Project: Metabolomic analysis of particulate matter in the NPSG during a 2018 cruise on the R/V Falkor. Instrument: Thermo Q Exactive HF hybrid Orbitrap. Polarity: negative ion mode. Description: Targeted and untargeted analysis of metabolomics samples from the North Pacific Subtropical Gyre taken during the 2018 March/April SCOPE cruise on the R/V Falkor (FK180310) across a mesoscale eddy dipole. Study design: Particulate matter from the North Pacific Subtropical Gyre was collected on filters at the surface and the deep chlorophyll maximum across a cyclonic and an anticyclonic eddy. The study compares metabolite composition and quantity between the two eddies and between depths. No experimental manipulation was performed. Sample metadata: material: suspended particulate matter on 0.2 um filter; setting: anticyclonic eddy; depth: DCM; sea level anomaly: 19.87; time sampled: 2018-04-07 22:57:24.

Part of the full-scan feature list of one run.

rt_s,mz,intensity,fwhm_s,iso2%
1262,190.943,5.2e5,31,-
1262,60.957,3.2e5,51,-
1262,313.903,2.1e5,12,-
1262,787.400,1.4e5,9,-
1263,674.774,6.3e5,16,-
1263,270.943,5.7e5,48,-
1263,204.970,4.8e5,59,-
1263,203.986,4.4e5,70,-
1263,492.835,3.2e5,13,-
1263,710.118,3.2e5,17,-
1263,606.783,3.1e5,52,-
1263,810.729,2.0e5,9,-
1264,500.825,5.7e5,32,-
1265,534.816,3.7e5,14,-
1265,724.086,3.6e5,21,-
1265,376.371,3.4e5,42,-
1265,630.796,3.1e5,21,-
1265,191.958,1.9e5,4,-
1266,662.774,7.2e5,26,-
1266,526.845,6.2e5,8,-
1266,523.819,5.2e5,17,-
1266,852.714,4.6e5,31,-
1267,416.900,5.0e5,4,-
1267,545.818,4.4e5,12,-
1267,182.931,3.7e5,39,-
1267,789.738,3.6e5,11,-
1267,257.930,2.7e5,45,-
1267,101.023,2.4e5,8,-
1267,734.736,5.9e5,45,-
1267,408.882,2.4e5,6,-
1267,795.404,2.2e5,11,-
1268,157.051,5.6e5,4,-
1268,715.755,5.3e5,7,-
1268,780.761,4.7e5,9,-
1268,821.720,3.4e5,19,-
1268,168.961,3.1e5,35,-
1268,149.046,2.9e5,8,-
1268,237.932,2.9e5,24,-
1268,177.078,2.2e5,4,-
1268,524.868,2.2e5,14,-
1269,621.793,6.9e5,27,-
1269,93.008,4.1e5,8,-
1269,124.971,3.8e5,22,-
1269,164.046,2.7e5,8,-
1269,692.782,2.5e5,29,-
1269,114.018,2.4e5,21,-
1269,576.822,2.1e5,9,-
1269,323.899,2.1e5,19,-
1269,207.953,2.1e5,17,-
1269,67.029,1.7e5,9,-
1270,409.357,4.8e5,15,-
1270,549.319,4.2e5,16,-
1270,225.968,2.0e5,11,-
1270,61.009,2.0e5,14,-
1271,503.824,6.8e5,7,-
1271,655.788,4.5e5,29,-
1271,767.749,3.6e5,12,-
1271,800.731,2.1e5,7,-
1271,139.974,2.1e5,20,-
1272,738.112,6.0e5,6,-
1272,160.949,5.3e5,45,-
1272,800.771,4.3e5,22,-
1272,792.744,3.9e5,15,-
1272,682.768,3.2e5,9,-
1272,664.308,2.9e5,11,-
1272,674.268,2.9e5,9,-
1272,618.809,2.2e5,5,-
1272,349.390,2.1e5,4,-
1273,609.790,6.4e5,34,-
1273,516.831,4.2e5,10,-
1273,761.250,4.1e5,12,-
1273,102.989,3.9e5,27,-
1273,689.443,3.3e5,12,-
1273,402.373,3.2e5,27,-
1274,593.808,3.6e5,11,-
1274,388.888,1.8e5,6,-
1274,131.035,5.1e5,6,-
1274,873.378,3.4e5,7,-
1274,629.780,3.0e5,25,-
1274,482.872,3.0e5,37,-
1274,694.768,2.9e5,13,-
1274,720.769,2.7e5,17,-
1274,312.876,2.6e5,36,-
1274,372.878,1.5e5,6,-
1275,309.951,6.4e5,66,-
1275,719.430,2.7e5,9,-
1275,845.725,2.4e5,16,-
1276,480.853,7.0e5,18,-
1276,780.745,4.4e5,5,-
1276,682.124,4.0e5,26,-
1276,108.006,1.8e5,7,-
1277,527.330,3.8e5,11,-
1277,514.819,2.2e5,12,-
1277,878.209,2.1e5,10,-
1278,799.728,6.2e5,15,-
1278,683.774,6.0e5,12,-
1278,310.935,5.0e5,31,-
1278,699.773,4.8e5,31,-
1278,315.402,4.5e5,18,-
1278,227.303,4.0e5,26,-
1278,803.070,2.2e5,13,-
1278,697.110,2.0e5,6,-
1279,101.988,4.6e5,42,-
1279,314.917,2.4e5,4,-
1279,788.088,2.4e5,7,-
1280,60.869,6.2e5,7,-
1280,485.854,5.6e5,33,-
1280,376.907,4.4e5,26,-
1280,161.046,3.1e5,15,-
1280,432.370,2.8e5,12,-
1280,773.431,2.8e5,6,-
1280,137.035,2.7e5,10,-
1280,111.019,2.6e5,10,-
1280,187.062,2.5e5,11,-
1280,688.136,2.0e5,7,-
1280,349.390,1.9e5,12,-
1280,116.024,1.4e5,7,-
1281,508.835,4.6e5,49,-
1281,112.984,4.0e5,30,-
1281,82.974,2.8e5,19,-
1282,60.967,6.5e5,4,-
1282,780.760,6.4e5,12,-
1282,646.792,6.0e5,19,-
1282,752.759,5.6e5,6,-
1282,760.087,3.9e5,20,-
1282,811.763,3.8e5,11,-
1282,676.111,3.6e5,11,-
1282,250.940,2.8e5,14,-
1282,185.971,2.6e5,39,-
1282,626.128,2.2e5,7,-
1282,91.021,1.7e5,10,-
1282,492.837,1.7e5,8,-
1282,655.289,7.1e5,21,-
1282,747.789,7.1e5,14,-
1282,769.772,6.2e5,11,-
1282,864.717,5.8e5,11,-
1282,825.228,5.3e5,9,-
1282,602.304,5.3e5,13,-
1282,845.225,4.7e5,9,-
1282,708.269,4.5e5,19,-
1282,630.833,3.2e5,15,-
1282,641.782,2.5e5,13,-
1282,695.308,2.0e5,11,-
1283,822.754,6.0e5,19,-
1283,661.452,4.8e5,7,-
1283,833.741,4.3e5,13,-
1283,768.737,3.9e5,49,-
1283,789.779,3.8e5,27,-
1283,792.744,3.7e5,10,-
1283,569.813,3.3e5,17,-
1283,732.762,3.2e5,11,-
1283,737.419,3.0e5,19,-
1283,838.392,2.8e5,4,-
1283,695.464,2.5e5,4,-
1283,524.868,2.4e5,11,-
1283,409.855,2.3e5,9,-
1283,725.807,1.9e5,12,-
1283,328.898,1.9e5,11,-
1284,454.853,4.9e5,21,-
1284,246.942,4.5e5,26,-
1284,618.811,3.0e5,8,-
1284,725.443,3.0e5,5,-
1284,534.816,2.5e5,10,-
1284,297.923,2.0e5,11,-
1285,641.824,7.2e5,9,-
1285,557.842,6.3e5,15,-
1285,60.869,5.9e5,4,-
1285,736.798,5.8e5,15,-
1285,860.047,5.8e5,11,-
1285,754.417,5.5e5,12,-
1285,730.786,5.3e5,9,-
1285,704.107,4.4e5,9,-
1285,817.397,4.2e5,18,-
1285,688.766,3.8e5,9,-
1285,782.075,3.6e5,21,-
1285,588.840,3.6e5,14,-
1285,886.726,3.2e5,13,-
1285,790.074,3.1e5,9,-
1285,759.407,2.7e5,19,-
1285,439.855,2.7e5,22,-
1285,821.720,2.2e5,7,-
1285,187.955,2.1e5,34,-
1285,114.935,2.0e5,9,-
1286,724.773,5.9e5,11,-
1286,599.833,5.6e5,21,-
1286,622.318,3.4e5,23,-
1286,167.988,2.2e5,11,-
1287,792.242,7.0e5,11,-
1287,825.060,3.6e5,12,-
1287,684.109,3.1e5,24,-
1287,408.883,2.3e5,15,-
1288,648.119,4.6e5,16,-
1288,538.334,3.6e5,9,-
1288,335.398,3.0e5,18,-
1288,800.730,2.2e5,12,-
1289,399.884,2.6e5,15,-
1289,273.954,2.3e5,4,-
1289,186.972,2.3e5,6,-
1289,363.895,2.1e5,10,-
1289,162.921,1.4e5,5,-
